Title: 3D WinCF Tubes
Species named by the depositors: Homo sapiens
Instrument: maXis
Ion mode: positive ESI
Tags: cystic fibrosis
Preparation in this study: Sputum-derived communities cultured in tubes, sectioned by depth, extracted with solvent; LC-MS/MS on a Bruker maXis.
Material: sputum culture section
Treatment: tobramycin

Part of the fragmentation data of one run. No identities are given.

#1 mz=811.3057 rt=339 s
| m/z | rel. int. |
|---|---|
| 102.049 | 11 |
| 110.102 | 9 |
| 134.999 | 9 |
| 184.074 | 9 |
| 312.075 | 10 |
| 346.961 | 9 |
| 362.987 | 9 |
| 367.081 | 9 |
| 409.181 | 24 |
| 425.135 | 100 |
| 426.139 | 36 |
| 427.138 | 22 |
| 428.127 | 10 |
| 450.706 | 9 |
| 483.111 | 9 |
| 546.009 | 9 |
| 609.781 | 10 |
| 640.153 | 9 |

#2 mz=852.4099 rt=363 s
| m/z | rel. int. |
|---|---|
| 86.093 | 14 |
| 97.086 | 15 |
| 174.052 | 11 |
| 200.103 | 12 |
| 233.025 | 12 |
| 244.096 | 12 |
| 311.083 | 11 |
| 333.034 | 12 |
| 367.257 | 12 |
| 437.193 | 100 |
| 437.294 | 11 |
| 438.197 | 11 |
| 449.021 | 12 |
| 617.884 | 12 |
| 651.759 | 11 |
| 738.089 | 11 |
| 758.459 | 12 |
| 769.487 | 17 |

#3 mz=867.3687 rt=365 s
| m/z | rel. int. |
|---|---|
| 104.006 | 10 |
| 135.002 | 13 |
| 140.063 | 14 |
| 184.071 | 12 |
| 303.019 | 11 |
| 360.013 | 9 |
| 410.974 | 10 |
| 437.189 | 17 |
| 450.019 | 11 |
| 452.228 | 9 |
| 453.010 | 10 |
| 453.169 | 100 |
| 454.169 | 45 |
| 455.163 | 14 |
| 494.459 | 10 |
| 610.445 | 9 |
| 665.939 | 11 |
| 674.668 | 10 |

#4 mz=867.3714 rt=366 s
| m/z | rel. int. |
|---|---|
| 437.192 | 5 |
| 453.168 | 100 |
| 454.172 | 36 |
| 455.164 | 11 |
| 456.166 | 6 |

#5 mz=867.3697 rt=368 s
| m/z | rel. int. |
|---|---|
| 453.166 | 100 |
| 454.171 | 40 |
| 455.170 | 16 |

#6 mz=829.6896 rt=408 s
| m/z | rel. int. |
|---|---|
| 175.134 | 11 |
| 184.072 | 100 |
| 184.103 | 9 |
| 185.074 | 12 |
| 186.080 | 11 |
| 215.135 | 9 |
| 284.305 | 10 |
| 330.853 | 10 |
| 375.905 | 11 |
| 444.017 | 9 |
| 518.322 | 12 |
| 544.332 | 9 |
| 593.172 | 10 |
| 654.263 | 10 |
| 656.823 | 9 |
| 722.948 | 11 |
| 741.484 | 9 |
| 825.640 | 9 |

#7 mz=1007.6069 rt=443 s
| m/z | rel. int. |
|---|---|
| 104.104 | 17 |
| 184.071 | 18 |
| 216.058 | 8 |
| 317.886 | 9 |
| 465.234 | 19 |
| 482.328 | 16 |
| 482.386 | 8 |
| 504.296 | 12 |
| 521.150 | 9 |
| 523.827 | 9 |
| 524.370 | 100 |
| 525.373 | 38 |
| 525.440 | 9 |
| 526.188 | 8 |
| 526.286 | 73 |
| 527.297 | 15 |
| 718.695 | 8 |
| 765.455 | 9 |

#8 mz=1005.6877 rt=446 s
| m/z | rel. int. |
|---|---|
| 83.897 | 9 |
| 104.108 | 14 |
| 357.884 | 11 |
| 367.116 | 12 |
| 432.846 | 10 |
| 487.286 | 10 |
| 490.281 | 8 |
| 494.211 | 9 |
| 504.303 | 15 |
| 524.371 | 100 |
| 524.466 | 10 |
| 525.375 | 74 |
| 526.290 | 12 |
| 526.378 | 11 |
| 546.357 | 29 |
| 690.649 | 10 |
| 837.668 | 9 |
| 940.031 | 8 |

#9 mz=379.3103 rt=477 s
| m/z | rel. int. |
|---|---|
| 81.068 | 7 |
| 86.056 | 7 |
| 135.853 | 11 |
| 159.005 | 8 |
| 182.087 | 13 |
| 183.085 | 18 |
| 184.068 | 7 |
| 195.092 | 10 |
| 196.099 | 8 |
| 212.122 | 9 |
| 225.142 | 6 |
| 235.127 | 6 |
| 250.143 | 6 |
| 251.191 | 8 |
| 252.159 | 7 |
| 265.277 | 6 |
| 376.772 | 8 |
| 379.312 | 100 |

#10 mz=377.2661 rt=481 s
| m/z | rel. int. |
|---|---|
| 54.928 | 32 |
| 67.082 | 38 |
| 119.083 | 37 |
| 121.082 | 36 |
| 125.916 | 36 |
| 140.993 | 35 |
| 181.995 | 32 |
| 182.080 | 100 |
| 183.088 | 36 |
| 185.130 | 31 |
| 195.088 | 46 |
| 196.090 | 53 |
| 196.168 | 31 |
| 209.110 | 25 |
| 255.125 | 29 |
| 300.056 | 33 |
| 320.201 | 39 |
| 333.294 | 31 |

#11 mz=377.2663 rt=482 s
| m/z | rel. int. |
|---|---|
| 86.094 | 93 |
| 109.097 | 84 |
| 119.083 | 81 |
| 146.078 | 58 |
| 149.070 | 80 |
| 160.122 | 38 |
| 172.952 | 84 |
| 182.082 | 91 |
| 193.195 | 100 |
| 195.090 | 72 |
| 196.099 | 52 |
| 214.128 | 87 |
| 215.109 | 93 |
| 266.214 | 46 |
| 268.131 | 49 |
| 293.213 | 64 |
| 312.086 | 38 |
| 338.124 | 75 |

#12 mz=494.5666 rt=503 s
| m/z | rel. int. |
|---|---|
| 82.025 | 14 |
| 89.062 | 13 |
| 128.107 | 14 |
| 140.065 | 13 |
| 151.012 | 14 |
| 164.922 | 13 |
| 184.071 | 13 |
| 251.046 | 18 |
| 252.045 | 20 |
| 283.168 | 14 |
| 307.107 | 18 |
| 307.154 | 13 |
| 363.171 | 69 |
| 378.290 | 15 |
| 388.284 | 14 |
| 419.239 | 15 |
| 420.330 | 14 |
| 494.565 | 100 |

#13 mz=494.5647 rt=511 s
| m/z | rel. int. |
|---|---|
| 101.069 | 14 |
| 121.094 | 11 |
| 140.067 | 17 |
| 146.138 | 9 |
| 151.013 | 14 |
| 168.038 | 11 |
| 210.086 | 10 |
| 213.096 | 10 |
| 242.272 | 9 |
| 251.043 | 10 |
| 269.161 | 10 |
| 337.164 | 11 |
| 361.326 | 9 |
| 363.173 | 9 |
| 374.388 | 10 |
| 441.207 | 10 |
| 491.405 | 11 |
| 494.565 | 100 |

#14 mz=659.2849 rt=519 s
| m/z | rel. int. |
|---|---|
| 142.990 | 11 |
| 163.073 | 12 |
| 252.152 | 13 |
| 278.253 | 12 |
| 312.299 | 11 |
| 440.346 | 12 |
| 520.514 | 13 |
| 526.173 | 13 |
| 541.164 | 11 |
| 551.339 | 16 |
| 563.504 | 11 |
| 621.603 | 11 |
| 638.304 | 13 |
| 639.316 | 22 |
| 645.525 | 14 |
| 656.506 | 12 |
| 657.566 | 11 |
| 659.288 | 100 |

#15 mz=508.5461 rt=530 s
| m/z | rel. int. |
|---|---|
| 89.058 | 13 |
| 100.078 | 18 |
| 104.105 | 12 |
| 124.085 | 16 |
| 128.103 | 12 |
| 138.051 | 11 |
| 142.093 | 11 |
| 155.007 | 13 |
| 165.103 | 14 |
| 181.071 | 14 |
| 184.071 | 18 |
| 208.166 | 13 |
| 243.919 | 15 |
| 247.237 | 16 |
| 265.274 | 11 |
| 282.314 | 17 |
| 334.341 | 17 |
| 508.543 | 100 |

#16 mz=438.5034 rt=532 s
| m/z | rel. int. |
|---|---|
| 139.109 | 12 |
| 159.022 | 11 |
| 166.942 | 19 |
| 177.052 | 11 |
| 179.153 | 10 |
| 214.253 | 15 |
| 231.202 | 11 |
| 249.264 | 11 |
| 270.117 | 12 |
| 275.182 | 15 |
| 280.164 | 12 |
| 294.187 | 13 |
| 326.302 | 10 |
| 327.219 | 14 |
| 330.253 | 13 |
| 409.227 | 12 |
| 432.366 | 11 |
| 438.502 | 100 |

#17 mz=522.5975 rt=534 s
| m/z | rel. int. |
|---|---|
| 140.070 | 9 |
| 155.012 | 6 |
| 184.069 | 16 |
| 252.267 | 7 |
| 260.158 | 7 |
| 264.275 | 6 |
| 270.319 | 15 |
| 325.387 | 10 |
| 379.227 | 6 |
| 381.130 | 8 |
| 383.240 | 8 |
| 405.303 | 12 |
| 406.341 | 6 |
| 462.973 | 7 |
| 469.519 | 7 |
| 480.341 | 12 |
| 480.380 | 7 |
| 522.598 | 100 |

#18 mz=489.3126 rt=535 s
| m/z | rel. int. |
|---|---|
| 130.056 | 7 |
| 135.119 | 8 |
| 146.088 | 8 |
| 148.050 | 6 |
| 182.185 | 11 |
| 199.055 | 10 |
| 204.070 | 10 |
| 208.068 | 10 |
| 237.048 | 7 |
| 249.169 | 8 |
| 281.153 | 9 |
| 285.967 | 8 |
| 308.116 | 6 |
| 347.280 | 7 |
| 370.349 | 11 |
| 399.334 | 8 |
| 435.314 | 7 |
| 489.311 | 100 |

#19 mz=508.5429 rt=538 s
| m/z | rel. int. |
|---|---|
| 87.023 | 18 |
| 102.089 | 20 |
| 111.095 | 18 |
| 118.085 | 13 |
| 123.119 | 17 |
| 135.117 | 13 |
| 139.062 | 18 |
| 140.072 | 17 |
| 157.088 | 14 |
| 171.847 | 19 |
| 256.266 | 16 |
| 261.911 | 13 |
| 270.315 | 17 |
| 299.031 | 13 |
| 336.371 | 13 |
| 381.347 | 15 |
| 480.211 | 13 |
| 508.547 | 100 |

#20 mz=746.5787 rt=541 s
| m/z | rel. int. |
|---|---|
| 97.097 | 5 |
| 109.101 | 5 |
| 184.072 | 100 |
| 185.074 | 16 |
| 589.478 | 4 |
| 603.534 | 21 |
| 604.538 | 8 |
| 605.549 | 14 |
| 606.557 | 4 |
| 683.487 | 10 |

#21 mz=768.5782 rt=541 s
| m/z | rel. int. |
|---|---|
| 86.093 | 21 |
| 120.962 | 15 |
| 146.980 | 29 |
| 184.071 | 100 |
| 185.073 | 14 |
| 186.074 | 26 |
| 264.272 | 13 |
| 354.289 | 12 |
| 562.554 | 13 |
| 566.270 | 12 |
| 574.555 | 12 |
| 583.465 | 21 |
| 623.495 | 21 |
| 625.505 | 12 |
| 627.529 | 17 |
| 628.532 | 22 |
| 629.541 | 20 |
| 766.526 | 22 |

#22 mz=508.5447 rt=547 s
| m/z | rel. int. |
|---|---|
| 88.074 | 9 |
| 97.104 | 13 |
| 100.112 | 10 |
| 103.094 | 10 |
| 148.983 | 14 |
| 163.010 | 10 |
| 167.104 | 10 |
| 213.067 | 13 |
| 226.008 | 13 |
| 257.261 | 10 |
| 266.276 | 11 |
| 284.297 | 11 |
| 323.189 | 10 |
| 385.165 | 10 |
| 406.332 | 9 |
| 479.087 | 11 |
| 496.995 | 13 |
| 508.546 | 100 |

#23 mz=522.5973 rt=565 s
| m/z | rel. int. |
|---|---|
| 112.000 | 6 |
| 112.957 | 6 |
| 184.076 | 9 |
| 211.215 | 7 |
| 252.975 | 5 |
| 272.206 | 8 |
| 282.316 | 6 |
| 352.308 | 5 |
| 356.716 | 5 |
| 375.284 | 5 |
| 381.682 | 6 |
| 392.413 | 6 |
| 473.400 | 5 |
| 504.508 | 6 |
| 518.409 | 5 |
| 520.280 | 6 |
| 520.577 | 7 |
| 522.599 | 100 |

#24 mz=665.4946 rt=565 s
| m/z | rel. int. |
|---|---|
| 111.083 | 15 |
| 126.063 | 13 |
| 136.117 | 14 |
| 175.094 | 11 |
| 177.107 | 13 |
| 231.117 | 12 |
| 252.259 | 12 |
| 264.270 | 32 |
| 311.296 | 11 |
| 353.231 | 25 |
| 409.259 | 12 |
| 410.257 | 20 |
| 495.263 | 29 |
| 521.506 | 22 |
| 523.470 | 13 |
| 552.326 | 14 |
| 663.628 | 18 |
| 665.497 | 100 |

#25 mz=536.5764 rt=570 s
| m/z | rel. int. |
|---|---|
| 113.135 | 11 |
| 123.114 | 11 |
| 131.065 | 11 |
| 184.042 | 11 |
| 247.243 | 12 |
| 253.262 | 12 |
| 254.260 | 13 |
| 264.266 | 28 |
| 282.276 | 26 |
| 283.277 | 19 |
| 284.295 | 15 |
| 310.308 | 12 |
| 317.202 | 11 |
| 394.358 | 11 |
| 471.368 | 11 |
| 505.759 | 13 |
| 534.582 | 11 |
| 536.574 | 100 |

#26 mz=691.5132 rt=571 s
| m/z | rel. int. |
|---|---|
| 86.094 | 13 |
| 93.068 | 14 |
| 140.089 | 13 |
| 184.072 | 100 |
| 191.885 | 11 |
| 239.243 | 11 |
| 261.150 | 11 |
| 272.268 | 11 |
| 282.281 | 11 |
| 306.103 | 13 |
| 313.267 | 11 |
| 340.299 | 11 |
| 522.427 | 11 |
| 536.510 | 11 |
| 551.508 | 12 |
| 688.483 | 13 |
| 689.508 | 26 |
| 691.511 | 99 |

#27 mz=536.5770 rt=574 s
| m/z | rel. int. |
|---|---|
| 83.083 | 9 |
| 93.070 | 8 |
| 121.061 | 10 |
| 125.065 | 9 |
| 161.034 | 9 |
| 261.152 | 9 |
| 264.264 | 22 |
| 270.280 | 8 |
| 282.280 | 8 |
| 284.275 | 8 |
| 284.300 | 10 |
| 327.945 | 11 |
| 383.407 | 8 |
| 433.279 | 9 |
| 461.284 | 9 |
| 533.383 | 8 |
| 533.433 | 13 |
| 536.574 | 100 |

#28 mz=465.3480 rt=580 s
| m/z | rel. int. |
|---|---|
| 106.061 | 25 |
| 109.099 | 30 |
| 154.997 | 27 |
| 183.050 | 40 |
| 184.071 | 25 |
| 242.280 | 24 |
| 266.281 | 25 |
| 303.042 | 23 |
| 326.305 | 38 |
| 361.798 | 26 |
| 377.291 | 100 |
| 378.297 | 55 |
| 405.287 | 66 |
| 405.362 | 24 |
| 406.294 | 53 |
| 409.479 | 24 |
| 423.303 | 33 |
| 423.361 | 28 |

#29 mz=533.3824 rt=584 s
| m/z | rel. int. |
|---|---|
| 109.099 | 18 |
| 152.073 | 18 |
| 166.067 | 20 |
| 184.066 | 17 |
| 251.222 | 15 |
| 252.270 | 15 |
| 264.266 | 22 |
| 282.110 | 15 |
| 282.280 | 19 |
| 340.301 | 17 |
| 343.313 | 17 |
| 426.791 | 15 |
| 460.312 | 16 |
| 495.301 | 48 |
| 496.292 | 16 |
| 530.142 | 15 |
| 530.528 | 17 |
| 533.380 | 100 |

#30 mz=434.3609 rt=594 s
| m/z | rel. int. |
|---|---|
| 109.103 | 17 |
| 125.001 | 14 |
| 154.083 | 9 |
| 164.134 | 13 |
| 184.067 | 16 |
| 186.887 | 14 |
| 213.007 | 12 |
| 215.136 | 17 |
| 225.202 | 19 |
| 251.078 | 15 |
| 265.281 | 15 |
| 298.101 | 11 |
| 338.348 | 13 |
| 392.204 | 15 |
| 392.312 | 23 |
| 393.319 | 12 |
| 394.218 | 11 |
| 434.357 | 100 |

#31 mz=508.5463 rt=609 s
| m/z | rel. int. |
|---|---|
| 162.053 | 3 |
| 184.069 | 3 |
| 188.074 | 3 |
| 209.108 | 3 |
| 256.264 | 17 |
| 257.265 | 4 |
| 258.264 | 3 |
| 283.318 | 3 |
| 284.297 | 7 |
| 297.271 | 3 |
| 306.288 | 3 |
| 331.896 | 3 |
| 390.408 | 3 |
| 403.150 | 3 |
| 407.661 | 3 |
| 408.448 | 3 |
| 492.549 | 3 |
| 508.549 | 100 |

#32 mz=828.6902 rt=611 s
| m/z | rel. int. |
|---|---|
| 133.087 | 6 |
| 184.072 | 100 |
| 185.076 | 11 |
| 247.240 | 8 |
| 264.271 | 17 |
| 292.303 | 7 |
| 305.979 | 22 |
| 597.479 | 6 |
| 618.616 | 9 |
| 619.625 | 12 |
| 630.612 | 12 |
| 632.633 | 10 |
| 648.504 | 9 |
| 648.626 | 8 |
| 690.607 | 7 |
| 780.560 | 8 |
| 810.718 | 7 |
| 825.475 | 9 |

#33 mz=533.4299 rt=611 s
| m/z | rel. int. |
|---|---|
| 83.083 | 40 |
| 158.965 | 30 |
| 255.066 | 27 |
| 264.267 | 45 |
| 284.299 | 56 |
| 339.830 | 28 |
| 341.301 | 36 |
| 345.279 | 29 |
| 434.415 | 35 |
| 439.089 | 31 |
| 445.246 | 28 |
| 491.382 | 37 |
| 492.377 | 31 |
| 506.113 | 31 |
| 517.237 | 30 |
| 530.526 | 45 |
| 531.387 | 48 |
| 533.429 | 100 |

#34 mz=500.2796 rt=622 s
| m/z | rel. int. |
|---|---|
| 265.074 | 28 |
| 268.838 | 23 |
| 270.290 | 24 |
| 324.301 | 24 |
| 333.193 | 26 |
| 340.747 | 26 |
| 369.359 | 33 |
| 378.697 | 24 |
| 402.463 | 25 |
| 428.226 | 22 |
| 467.355 | 27 |
| 497.376 | 23 |
| 497.575 | 37 |
| 498.411 | 24 |
| 498.448 | 25 |
| 498.492 | 26 |
| 498.571 | 26 |
| 500.283 | 100 |

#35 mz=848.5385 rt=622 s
| m/z | rel. int. |
|---|---|
| 80.095 | 21 |
| 133.084 | 24 |
| 146.975 | 24 |
| 155.178 | 19 |
| 184.070 | 66 |
| 347.306 | 19 |
| 395.008 | 22 |
| 502.336 | 19 |
| 597.473 | 23 |
| 632.614 | 20 |
| 711.651 | 19 |
| 722.473 | 26 |
| 723.483 | 26 |
| 725.554 | 19 |
| 780.558 | 100 |
| 780.715 | 22 |
| 781.553 | 30 |
| 782.553 | 19 |

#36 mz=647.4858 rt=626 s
| m/z | rel. int. |
|---|---|
| 119.085 | 12 |
| 124.087 | 12 |
| 172.202 | 13 |
| 232.092 | 14 |
| 252.242 | 13 |
| 264.264 | 40 |
| 264.309 | 13 |
| 267.061 | 11 |
| 281.260 | 11 |
| 282.276 | 11 |
| 284.305 | 11 |
| 335.217 | 18 |
| 383.244 | 12 |
| 391.242 | 16 |
| 470.735 | 11 |
| 519.365 | 11 |
| 644.592 | 20 |
| 647.482 | 100 |

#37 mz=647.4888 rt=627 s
| m/z | rel. int. |
|---|---|
| 97.098 | 10 |
| 184.072 | 22 |
| 251.258 | 9 |
| 252.311 | 9 |
| 264.268 | 24 |
| 313.280 | 9 |
| 313.301 | 10 |
| 335.216 | 19 |
| 408.255 | 9 |
| 436.930 | 10 |
| 494.566 | 9 |
| 521.385 | 12 |
| 644.542 | 10 |
| 645.469 | 20 |
| 645.530 | 9 |
| 645.562 | 10 |
| 645.618 | 9 |
| 647.486 | 100 |

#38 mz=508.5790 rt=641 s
| m/z | rel. int. |
|---|---|
| 107.966 | 5 |
| 165.154 | 5 |
| 240.143 | 5 |
| 242.282 | 8 |
| 243.286 | 5 |
| 252.721 | 6 |
| 254.284 | 8 |
| 256.262 | 13 |
| 257.266 | 6 |
| 282.313 | 8 |
| 284.292 | 6 |
| 284.328 | 5 |
| 285.311 | 5 |
| 319.110 | 5 |
| 399.187 | 6 |
| 424.093 | 5 |
| 492.548 | 6 |
| 508.579 | 100 |

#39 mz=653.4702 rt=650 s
| m/z | rel. int. |
|---|---|
| 80.948 | 16 |
| 86.092 | 19 |
| 138.103 | 15 |
| 145.080 | 20 |
| 151.106 | 15 |
| 169.122 | 15 |
| 222.059 | 16 |
| 264.269 | 25 |
| 265.272 | 21 |
| 280.267 | 16 |
| 282.317 | 16 |
| 300.289 | 17 |
| 337.240 | 21 |
| 539.437 | 15 |
| 564.591 | 16 |
| 613.542 | 15 |
| 650.496 | 15 |
| 653.478 | 100 |

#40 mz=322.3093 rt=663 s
| m/z | rel. int. |
|---|---|
| 83.069 | 7 |
| 99.031 | 8 |
| 110.044 | 9 |
| 110.060 | 9 |
| 124.074 | 6 |
| 138.093 | 6 |
| 152.105 | 6 |
| 184.981 | 9 |
| 215.080 | 7 |
| 222.180 | 8 |
| 228.141 | 6 |
| 240.115 | 6 |
| 242.116 | 10 |
| 249.113 | 9 |
| 278.144 | 8 |
| 320.176 | 6 |
| 320.219 | 6 |
| 322.310 | 100 |

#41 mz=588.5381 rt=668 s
| m/z | rel. int. |
|---|---|
| 90.978 | 10 |
| 141.095 | 13 |
| 154.087 | 7 |
| 189.029 | 9 |
| 308.283 | 8 |
| 313.277 | 9 |
| 313.348 | 9 |
| 341.323 | 7 |
| 391.944 | 9 |
| 425.392 | 9 |
| 499.457 | 9 |
| 551.606 | 8 |
| 555.488 | 9 |
| 584.162 | 8 |
| 585.465 | 10 |
| 585.575 | 11 |
| 586.616 | 11 |
| 588.543 | 100 |

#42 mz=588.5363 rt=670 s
| m/z | rel. int. |
|---|---|
| 176.072 | 14 |
| 184.085 | 11 |
| 216.922 | 11 |
| 268.138 | 14 |
| 313.277 | 10 |
| 341.988 | 10 |
| 351.173 | 10 |
| 406.352 | 12 |
| 433.371 | 10 |
| 527.770 | 11 |
| 545.206 | 12 |
| 545.368 | 11 |
| 546.069 | 10 |
| 570.516 | 18 |
| 585.539 | 10 |
| 585.610 | 17 |
| 586.579 | 10 |
| 588.539 | 100 |

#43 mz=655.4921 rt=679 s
| m/z | rel. int. |
|---|---|
| 107.088 | 13 |
| 234.228 | 14 |
| 243.215 | 11 |
| 259.011 | 9 |
| 262.252 | 10 |
| 264.263 | 20 |
| 284.278 | 11 |
| 337.265 | 10 |
| 343.357 | 12 |
| 387.404 | 9 |
| 457.352 | 10 |
| 524.145 | 10 |
| 529.978 | 13 |
| 588.531 | 33 |
| 589.534 | 14 |
| 613.459 | 11 |
| 653.480 | 10 |
| 655.494 | 100 |

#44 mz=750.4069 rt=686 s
| m/z | rel. int. |
|---|---|
| 104.002 | 12 |
| 107.081 | 13 |
| 149.133 | 12 |
| 184.070 | 23 |
| 205.130 | 12 |
| 219.104 | 12 |
| 283.263 | 12 |
| 383.313 | 12 |
| 463.215 | 14 |
| 489.277 | 13 |
| 575.506 | 14 |
| 700.898 | 13 |
| 704.481 | 22 |
| 709.380 | 100 |
| 710.381 | 55 |
| 711.379 | 38 |
| 712.379 | 16 |
| 748.476 | 15 |

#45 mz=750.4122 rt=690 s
| m/z | rel. int. |
|---|---|
| 105.069 | 23 |
| 153.102 | 16 |
| 162.050 | 23 |
| 184.075 | 21 |
| 261.230 | 20 |
| 272.200 | 19 |
| 283.264 | 17 |
| 419.416 | 19 |
| 470.378 | 16 |
| 518.541 | 18 |
| 569.507 | 17 |
| 620.527 | 18 |
| 709.382 | 100 |
| 710.389 | 44 |
| 711.383 | 79 |
| 712.388 | 21 |
| 747.476 | 51 |
| 748.556 | 21 |

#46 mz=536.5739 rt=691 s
| m/z | rel. int. |
|---|---|
| 76.109 | 13 |
| 132.082 | 12 |
| 147.065 | 14 |
| 149.043 | 14 |
| 238.267 | 11 |
| 254.280 | 14 |
| 256.262 | 16 |
| 262.253 | 13 |
| 268.303 | 18 |
| 280.257 | 15 |
| 282.281 | 28 |
| 284.296 | 12 |
| 299.061 | 17 |
| 300.061 | 16 |
| 457.365 | 12 |
| 534.388 | 11 |
| 534.563 | 14 |
| 536.579 | 100 |

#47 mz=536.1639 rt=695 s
| m/z | rel. int. |
|---|---|
| 149.042 | 32 |
| 150.042 | 32 |
| 167.057 | 48 |
| 223.064 | 35 |
| 281.051 | 46 |
| 281.291 | 32 |
| 282.054 | 40 |
| 282.281 | 66 |
| 299.064 | 100 |
| 299.305 | 58 |
| 300.057 | 34 |
| 300.313 | 33 |
| 360.026 | 34 |
| 415.038 | 91 |
| 416.033 | 43 |
| 492.547 | 36 |
| 503.116 | 47 |
| 533.566 | 30 |

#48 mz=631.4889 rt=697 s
| m/z | rel. int. |
|---|---|
| 147.019 | 16 |
| 167.039 | 17 |
| 177.019 | 19 |
| 183.831 | 17 |
| 241.188 | 20 |
| 257.241 | 17 |
| 262.242 | 17 |
| 311.032 | 19 |
| 313.274 | 25 |
| 339.286 | 18 |
| 364.927 | 17 |
| 374.290 | 17 |
| 382.321 | 19 |
| 615.610 | 17 |
| 629.375 | 43 |
| 629.473 | 31 |
| 629.557 | 18 |
| 631.487 | 100 |

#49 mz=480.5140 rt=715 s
| m/z | rel. int. |
|---|---|
| 105.069 | 19 |
| 121.100 | 20 |
| 213.127 | 19 |
| 226.254 | 19 |
| 228.230 | 20 |
| 228.251 | 17 |
| 243.282 | 18 |
| 254.316 | 19 |
| 255.287 | 19 |
| 256.264 | 34 |
| 257.266 | 17 |
| 258.278 | 17 |
| 282.318 | 20 |
| 284.307 | 19 |
| 288.189 | 18 |
| 288.300 | 16 |
| 432.261 | 19 |
| 480.520 | 100 |

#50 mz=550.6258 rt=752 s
| m/z | rel. int. |
|---|---|
| 135.006 | 12 |
| 147.007 | 10 |
| 169.137 | 10 |
| 184.076 | 9 |
| 243.853 | 11 |
| 254.281 | 17 |
| 264.261 | 10 |
| 270.283 | 11 |
| 282.353 | 11 |
| 295.111 | 12 |
| 394.410 | 12 |
| 505.547 | 13 |
| 532.538 | 13 |
| 534.553 | 10 |
| 535.555 | 11 |
| 536.545 | 10 |
| 547.583 | 10 |
| 550.625 | 100 |

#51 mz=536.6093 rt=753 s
| m/z | rel. int. |
|---|---|
| 247.243 | 5 |
| 252.269 | 12 |
| 254.282 | 4 |
| 256.266 | 8 |
| 264.268 | 100 |
| 265.270 | 16 |
| 282.277 | 32 |
| 283.284 | 8 |
| 311.289 | 4 |
| 534.481 | 4 |
| 536.617 | 14 |

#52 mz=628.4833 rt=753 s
| m/z | rel. int. |
|---|---|
| 204.127 | 8 |
| 216.923 | 8 |
| 226.960 | 9 |
| 230.033 | 8 |
| 246.281 | 9 |
| 253.056 | 8 |
| 264.261 | 9 |
| 284.271 | 9 |
| 299.065 | 8 |
| 299.912 | 9 |
| 371.355 | 8 |
| 465.401 | 10 |
| 511.128 | 8 |
| 548.417 | 9 |
| 560.500 | 100 |
| 561.500 | 28 |
| 561.588 | 8 |
| 625.536 | 9 |

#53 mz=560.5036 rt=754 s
| m/z | rel. int. |
|---|---|
| 132.991 | 3 |
| 147.015 | 5 |
| 176.067 | 5 |
| 215.069 | 6 |
| 226.955 | 5 |
| 242.286 | 5 |
| 243.740 | 4 |
| 262.137 | 4 |
| 288.977 | 4 |
| 298.149 | 4 |
| 370.686 | 4 |
| 439.506 | 4 |
| 461.247 | 5 |
| 507.783 | 4 |
| 554.539 | 5 |
| 558.562 | 5 |
| 558.594 | 6 |
| 560.505 | 100 |

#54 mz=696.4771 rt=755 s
| m/z | rel. int. |
|---|---|
| 109.101 | 10 |
| 121.107 | 11 |
| 139.114 | 10 |
| 141.091 | 10 |
| 158.962 | 10 |
| 162.052 | 11 |
| 302.013 | 9 |
| 560.501 | 100 |
| 561.507 | 41 |
| 562.504 | 22 |
| 575.507 | 12 |
| 577.528 | 9 |
| 599.500 | 12 |
| 631.598 | 15 |
| 632.568 | 10 |
| 633.543 | 9 |
| 655.506 | 10 |
| 694.628 | 47 |

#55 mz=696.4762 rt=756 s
| m/z | rel. int. |
|---|---|
| 81.066 | 6 |
| 82.070 | 6 |
| 189.163 | 5 |
| 337.255 | 5 |
| 381.305 | 6 |
| 384.327 | 5 |
| 517.363 | 5 |
| 560.502 | 100 |
| 560.592 | 8 |
| 561.144 | 7 |
| 561.505 | 32 |
| 561.593 | 7 |
| 562.505 | 9 |
| 584.508 | 5 |
| 638.435 | 5 |
| 653.613 | 5 |
| 693.542 | 7 |
| 694.627 | 19 |

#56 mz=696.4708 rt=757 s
| m/z | rel. int. |
|---|---|
| 118.084 | 6 |
| 213.159 | 6 |
| 311.308 | 5 |
| 502.907 | 5 |
| 537.612 | 6 |
| 560.373 | 6 |
| 560.498 | 100 |
| 561.409 | 6 |
| 561.500 | 74 |
| 562.498 | 14 |
| 598.471 | 6 |
| 599.503 | 8 |
| 628.977 | 6 |
| 632.557 | 9 |
| 634.503 | 9 |
| 634.583 | 6 |
| 693.609 | 8 |
| 694.630 | 11 |

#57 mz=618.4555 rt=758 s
| m/z | rel. int. |
|---|---|
| 168.994 | 9 |
| 216.925 | 12 |
| 228.034 | 9 |
| 249.104 | 10 |
| 256.262 | 12 |
| 264.268 | 12 |
| 265.272 | 13 |
| 280.255 | 10 |
| 302.065 | 9 |
| 324.334 | 11 |
| 435.431 | 10 |
| 555.545 | 9 |
| 560.498 | 100 |
| 561.492 | 30 |
| 562.498 | 21 |
| 563.520 | 9 |
| 599.536 | 9 |
| 616.561 | 20 |

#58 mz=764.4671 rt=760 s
| m/z | rel. int. |
|---|---|
| 90.974 | 33 |
| 107.088 | 20 |
| 158.887 | 15 |
| 158.963 | 36 |
| 163.152 | 16 |
| 184.073 | 100 |
| 186.086 | 18 |
| 189.787 | 19 |
| 205.105 | 24 |
| 225.154 | 16 |
| 226.951 | 46 |
| 430.302 | 19 |
| 455.183 | 16 |
| 560.506 | 17 |
| 578.545 | 15 |
| 761.486 | 24 |
| 762.485 | 23 |
| 762.593 | 26 |

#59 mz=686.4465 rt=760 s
| m/z | rel. int. |
|---|---|
| 125.130 | 13 |
| 148.118 | 9 |
| 152.076 | 13 |
| 164.114 | 9 |
| 239.235 | 10 |
| 256.095 | 11 |
| 286.320 | 14 |
| 301.263 | 10 |
| 416.233 | 11 |
| 450.456 | 11 |
| 519.110 | 13 |
| 560.500 | 100 |
| 561.508 | 59 |
| 562.509 | 11 |
| 620.421 | 10 |
| 620.525 | 9 |
| 670.667 | 13 |
| 683.458 | 12 |

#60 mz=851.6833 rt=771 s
| m/z | rel. int. |
|---|---|
| 146.979 | 46 |
| 151.151 | 66 |
| 184.991 | 60 |
| 219.035 | 57 |
| 428.328 | 46 |
| 544.537 | 43 |
| 545.498 | 64 |
| 558.834 | 50 |
| 598.485 | 50 |
| 712.627 | 43 |
| 722.487 | 45 |
| 725.602 | 43 |
| 731.096 | 41 |
| 791.579 | 42 |
| 848.671 | 49 |
| 849.654 | 100 |
| 849.692 | 49 |
| 849.736 | 44 |

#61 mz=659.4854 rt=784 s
| m/z | rel. int. |
|---|---|
| 90.980 | 11 |
| 161.137 | 11 |
| 216.929 | 9 |
| 218.916 | 8 |
| 257.767 | 9 |
| 340.316 | 8 |
| 363.171 | 9 |
| 383.135 | 9 |
| 439.200 | 35 |
| 495.200 | 8 |
| 495.264 | 100 |
| 495.370 | 8 |
| 522.261 | 8 |
| 542.770 | 11 |
| 551.325 | 46 |
| 592.488 | 19 |
| 607.391 | 41 |
| 608.400 | 8 |

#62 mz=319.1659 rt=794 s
| m/z | rel. int. |
|---|---|
| 97.074 | 11 |
| 123.092 | 13 |
| 134.068 | 16 |
| 150.072 | 10 |
| 159.110 | 12 |
| 169.076 | 12 |
| 186.110 | 10 |
| 204.081 | 11 |
| 212.101 | 18 |
| 212.774 | 12 |
| 213.111 | 71 |
| 213.151 | 18 |
| 215.120 | 11 |
| 237.114 | 27 |
| 261.114 | 28 |
| 264.119 | 14 |
| 278.141 | 18 |
| 319.167 | 100 |
